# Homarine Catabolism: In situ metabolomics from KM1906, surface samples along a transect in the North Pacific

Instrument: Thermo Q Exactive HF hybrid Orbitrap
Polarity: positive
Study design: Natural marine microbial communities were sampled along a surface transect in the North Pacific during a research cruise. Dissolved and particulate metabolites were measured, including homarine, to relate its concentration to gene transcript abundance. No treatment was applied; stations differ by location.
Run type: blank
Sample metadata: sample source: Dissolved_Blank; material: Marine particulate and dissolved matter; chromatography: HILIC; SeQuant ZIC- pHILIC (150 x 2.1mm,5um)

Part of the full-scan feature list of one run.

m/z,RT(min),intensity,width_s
115.046,7.86,1.0e5,23
191.089,7.89,1.4e5,19
96.081,7.95,2.7e5,8
89.108,8.00,1.7e5,159
163.050,8.05,3.1e5,19
138.055,8.06,1.6e5,29
132.102,8.11,2.0e5,186
190.050,8.13,4.2e5,20
86.061,8.17,2.2e5,113
124.897,8.17,1.6e5,7
190.107,8.19,5.7e5,173
105.074,8.19,1.4e5,89
96.081,8.20,2.3e5,4
124.897,8.22,1.9e5,13
126.895,8.22,1.8e5,20
96.081,8.26,2.3e5,4
130.086,8.26,1.8e5,22
139.050,8.36,3.1e5,27
96.081,8.41,2.2e5,12
112.040,8.42,1.1e5,19
104.071,8.44,3.8e6,239
185.069,8.44,3.1e5,19
155.054,8.47,2.7e6,20
122.081,8.47,2.2e6,19
200.112,8.47,1.4e5,19
148.097,8.49,3.6e5,20
177.036,8.50,6.4e5,20
212.095,8.53,3.4e6,279
140.034,8.53,3.5e5,18
194.085,8.53,2.6e5,220
102.128,8.55,1.3e5,69
86.061,8.63,2.4e5,37
234.077,8.66,7.2e5,240
126.137,8.66,7.1e5,19
80.132,8.66,2.3e5,19
120.066,8.66,1.5e5,20
62.982,8.69,1.4e5,102
96.081,8.72,2.0e5,13
62.982,8.80,1.4e5,21
183.965,8.83,9.8e4,16
106.087,8.85,2.7e5,31
115.123,8.89,2.2e5,11
95.024,8.89,1.6e5,34
224.128,8.91,3.2e6,19
113.035,8.91,1.6e5,17
265.177,8.91,1.0e5,77
122.108,8.97,3.6e5,5
80.948,9.08,2.1e5,6
102.128,9.08,1.3e5,53
86.061,9.09,2.7e5,44
112.062,9.09,1.5e5,12
70.066,9.11,2.4e5,83
116.071,9.13,7.1e5,18
124.118,9.13,2.4e5,17
119.069,9.13,1.6e5,38
96.081,9.14,1.9e5,12
77.110,9.16,2.8e5,17
80.948,9.16,2.5e5,17
100.112,9.16,1.3e5,76
123.115,9.17,4.2e6,18
194.118,9.17,2.5e6,19
122.108,9.17,1.0e6,16
121.102,9.17,2.4e5,17
152.071,9.17,1.0e5,17
96.081,9.20,2.0e5,8
115.123,9.23,2.3e5,32
130.159,9.26,1.1e5,66
97.992,9.37,1.0e5,60
148.097,9.56,2.1e5,18
89.035,9.56,1.3e5,9
115.123,9.59,1.8e5,50
87.092,9.59,1.2e5,13
87.092,9.64,1.2e5,42
111.092,9.69,2.4e5,22
96.081,9.69,1.7e5,9
119.069,9.69,1.5e5,11
169.072,9.70,7.9e5,18
191.054,9.75,3.1e5,17
119.069,9.89,1.7e5,10
72.081,9.91,3.5e5,21
112.062,9.91,2.8e5,12
95.061,9.91,1.4e5,24
212.074,9.91,1.1e5,24
105.074,9.94,1.4e5,103
86.061,9.95,2.3e5,34
75.100,9.95,1.7e5,4
204.053,9.95,1.1e5,74
100.076,9.97,2.1e5,24
275.991,10.02,1.7e5,16
95.050,10.05,1.0e5,145
111.092,10.08,2.2e5,123
62.982,10.11,1.8e5,52
102.128,10.14,1.2e5,15
86.061,10.16,2.3e5,7
75.100,10.16,1.9e5,16
62.982,10.16,1.7e5,10
205.068,10.24,1.3e5,17
102.128,10.24,1.0e5,193
75.100,10.28,1.8e5,112
100.076,10.39,1.8e5,6
87.092,10.53,1.0e5,237
115.123,10.56,1.5e5,39
75.056,10.61,2.2e5,169
61.040,10.63,2.4e5,172
130.047,10.67,7.5e5,18
174.011,10.69,3.2e5,18
152.029,10.70,3.0e5,18
75.056,10.83,2.4e5,24
100.076,10.86,1.8e5,28
156.077,10.89,2.1e5,29
111.069,10.90,2.6e5,23
157.074,10.92,9.0e5,24
90.055,10.92,2.7e5,18
93.074,10.94,2.6e6,18
112.062,10.95,1.4e5,16
137.038,10.95,1.2e5,17
100.076,10.97,2.0e5,47
218.045,11.00,1.5e5,18
64.016,11.01,3.8e5,251
98.072,11.01,1.4e5,239
72.081,11.03,2.6e5,105
132.077,11.06,1.1e5,19
115.123,11.08,1.4e5,170
396.916,11.09,1.6e5,104
474.894,11.09,1.1e5,38
86.061,11.11,1.7e5,108
294.952,11.23,1.0e5,202
97.992,11.28,1.9e5,120
95.050,11.36,1.3e5,91
75.056,11.39,2.3e5,28
367.094,11.40,2.4e5,214
62.061,11.43,9.4e5,504
89.108,11.43,1.1e5,154
61.040,11.45,2.2e5,20
60.064,11.45,1.9e5,437
397.019,11.46,2.6e5,17
353.055,11.48,3.0e6,17
375.037,11.48,8.4e5,17
431.033,11.48,5.2e5,18
453.015,11.48,4.1e5,17
141.047,11.48,1.6e5,18
132.102,11.48,1.2e5,134
474.997,11.48,1.2e5,17
352.058,11.48,9.7e4,16
75.056,11.60,2.5e5,11
103.062,11.60,1.1e5,34
365.105,11.65,1.8e5,73
106.050,11.68,2.6e5,12
112.062,11.79,1.0e5,19
100.076,11.81,1.9e5,22
75.056,11.86,2.5e5,17
148.060,11.92,1.5e5,15
278.903,12.03,2.3e5,182
97.992,12.03,2.3e5,305
356.880,12.04,1.2e5,172
111.092,12.06,1.7e5,10
198.085,12.08,1.9e5,17
159.076,12.08,1.6e5,16
176.103,12.09,2.7e5,17
62.982,12.15,2.8e5,65
61.040,12.15,2.3e5,12
95.050,12.20,1.2e5,10
218.936,12.25,1.2e5,186
75.056,12.26,2.5e5,26
75.100,12.31,1.8e5,13
100.076,12.31,1.8e5,44
100.112,12.33,1.5e5,127
211.041,12.39,2.6e5,17
95.050,12.40,1.3e5,8
84.064,12.43,1.1e5,160
399.127,12.45,1.8e5,21
189.005,12.45,1.8e5,16
100.112,12.45,1.3e5,79
371.187,12.48,2.3e5,14
309.041,12.48,1.7e5,478
377.146,12.50,4.6e6,15
372.190,12.50,1.8e6,15
376.142,12.50,6.0e5,15
167.023,12.50,3.4e5,15
111.092,12.50,1.9e5,23
521.180,12.50,1.7e5,12
731.302,12.50,1.6e5,11
461.128,12.50,1.5e5,21
393.119,12.50,1.3e5,16
379.150,12.50,1.1e5,17
571.151,12.51,1.0e5,12
549.169,12.53,1.1e5,12
61.040,12.56,2.3e5,22
127.025,12.57,1.2e5,15
195.012,12.60,1.3e5,15
173.031,12.62,4.1e5,15
111.092,12.62,1.8e5,26
216.994,12.64,2.7e5,15
75.100,12.73,1.6e5,16
278.903,12.76,1.9e5,69
128.954,12.78,1.1e6,92
218.936,12.79,1.1e5,76
62.982,12.87,3.0e5,99
100.076,12.95,1.6e5,17
61.040,13.07,2.5e5,20
72.081,13.11,2.5e5,51
112.062,13.11,2.4e5,12
95.050,13.11,1.7e5,45
98.072,13.11,1.5e5,144
400.887,13.12,2.6e5,91
119.069,13.12,2.0e5,50
60.045,13.15,1.0e5,217
100.076,13.17,2.2e5,16
75.100,13.29,1.7e5,104
111.092,13.31,1.9e5,276
61.040,13.34,2.4e5,10
95.050,13.35,1.6e5,29
61.040,13.54,2.7e5,19
95.050,13.68,1.4e5,6
72.081,13.82,1.8e5,18
287.991,13.84,1.7e5,16
100.112,13.84,1.0e5,14
391.960,13.85,1.1e5,102
246.965,13.87,2.6e5,17
100.076,13.92,1.9e5,27
61.040,14.04,2.8e5,17
61.040,14.28,2.8e5,7
112.062,14.31,2.7e5,10
100.076,14.31,2.4e5,57
72.081,14.31,2.3e5,46
220.916,14.31,1.2e5,24
96.045,14.31,9.7e4,18
124.087,14.32,2.8e5,10
61.040,14.35,3.1e5,16
98.072,14.35,1.7e5,109
248.022,14.39,1.3e5,14
133.028,14.40,2.4e5,14
137.983,14.42,2.6e5,18
252.977,14.42,1.6e5,16
257.932,14.45,1.7e5,19
262.888,14.48,3.8e5,22
124.087,14.48,2.7e5,14
183.965,14.49,1.3e5,28
142.939,14.53,6.2e5,28
164.920,14.56,3.8e5,13
119.069,14.56,2.5e5,136
100.112,14.59,1.1e5,44
61.040,14.67,3.2e5,15
72.081,14.68,2.1e5,6
124.087,14.71,2.6e5,27
100.112,14.76,1.1e5,433
272.970,14.81,1.2e5,82
396.916,14.84,2.0e5,188
400.887,14.85,2.3e5,186
62.982,14.88,2.4e5,43
61.040,14.95,3.1e5,10
474.894,15.02,1.0e5,186
61.040,15.06,3.1e5,7
72.081,15.06,1.9e5,35
112.062,15.06,9.7e4,19
61.040,15.21,3.3e5,9
124.087,15.21,2.5e5,17
100.076,15.27,1.9e5,12
100.076,15.52,1.8e5,10
391.960,15.52,1.7e5,176
61.040,15.56,3.5e5,38
124.087,15.78,2.2e5,5
124.087,15.82,2.5e5,7
112.062,15.84,1.7e5,17
100.076,15.85,2.3e5,19
100.076,16.10,2.1e5,44
124.087,16.17,2.6e5,19
98.072,16.21,1.7e5,31
60.045,16.26,1.4e5,178
61.040,16.35,3.5e5,63
124.087,16.43,2.4e5,12
124.087,16.60,2.0e5,5
100.076,17.01,2.1e5,74
124.087,17.01,2.0e5,7
95.050,17.03,2.4e5,198
112.062,17.03,1.2e5,20
124.087,17.25,2.1e5,17
97.992,17.39,2.3e5,58
128.954,17.53,8.1e5,75
124.087,17.61,2.0e5,23
335.910,17.79,1.5e5,16
340.865,17.79,1.2e5,19
257.933,17.81,6.3e6,14
274.959,17.81,6.9e5,14
514.858,17.81,6.2e5,11
524.769,17.81,2.2e5,13
497.832,17.81,1.1e5,10
262.888,17.82,1.8e6,18
284.870,17.82,7.7e5,21
519.814,17.82,4.4e5,12
279.915,17.82,3.7e5,17
541.796,17.82,1.2e5,13
307.946,17.82,1.0e5,21
303.915,17.82,9.8e4,18
325.897,17.84,2.0e5,20
546.751,17.84,1.3e5,15
360.906,17.84,1.1e5,19
306.852,17.92,2.2e5,22
60.045,18.07,1.7e5,86
111.092,18.15,1.2e5,266
337.899,18.33,4.3e5,13
100.076,18.33,2.0e5,45
342.855,18.34,1.9e5,12
364.837,18.34,1.5e5,13
354.926,18.34,1.1e5,14
98.072,18.40,1.5e5,80
95.061,18.86,1.1e5,19
112.062,18.87,2.8e5,13
100.076,18.87,2.5e5,18
72.081,18.87,2.3e5,122
60.045,18.87,1.9e5,56
75.100,18.87,1.3e5,159
113.108,18.92,3.0e5,113
98.072,18.97,1.5e5,70
92.037,19.15,1.8e5,66
100.076,19.18,2.0e5,17
124.087,19.31,1.7e5,17
123.040,19.39,1.6e5,303
64.016,19.46,1.8e5,72
124.087,19.60,1.7e5,27
100.076,19.73,2.2e5,28
62.061,19.92,3.2e5,77
123.041,19.95,1.5e5,35
124.087,20.01,1.7e5,26
100.076,20.07,2.0e5,15
100.076,20.26,2.4e5,20
112.062,20.26,1.9e5,17
98.072,20.26,1.6e5,33
92.037,20.28,1.5e5,16
75.100,20.28,1.3e5,134
113.108,20.35,3.0e5,51
62.061,20.35,2.9e5,55
92.037,20.43,1.5e5,23
137.984,20.46,1.2e5,175
98.072,20.52,1.5e5,19
100.076,20.66,2.0e5,8
60.045,20.79,2.2e5,71
98.072,20.94,1.6e5,38
112.062,20.96,1.2e5,19
123.041,21.16,1.7e5,70
98.072,21.30,1.4e5,7
62.061,21.38,2.7e5,30
61.040,21.45,5.4e5,303
60.045,21.45,2.4e5,39
113.108,21.69,2.9e5,31
75.056,21.72,3.8e5,565
60.045,21.76,2.2e5,14
62.061,21.78,3.0e5,7
100.076,21.81,2.4e5,71
72.081,21.81,2.3e5,15
112.062,21.81,2.2e5,11
210.058,21.81,1.3e5,129
118.065,21.83,3.4e6,540
158.027,21.83,1.1e6,152
216.085,21.83,1.0e6,195
141.000,21.83,6.2e5,303
95.050,21.83,6.0e5,149
212.074,21.83,2.1e5,14
102.092,21.83,1.0e5,15
75.056,21.90,3.7e5,10
170.027,21.90,1.0e5,390
228.069,21.95,7.3e5,485
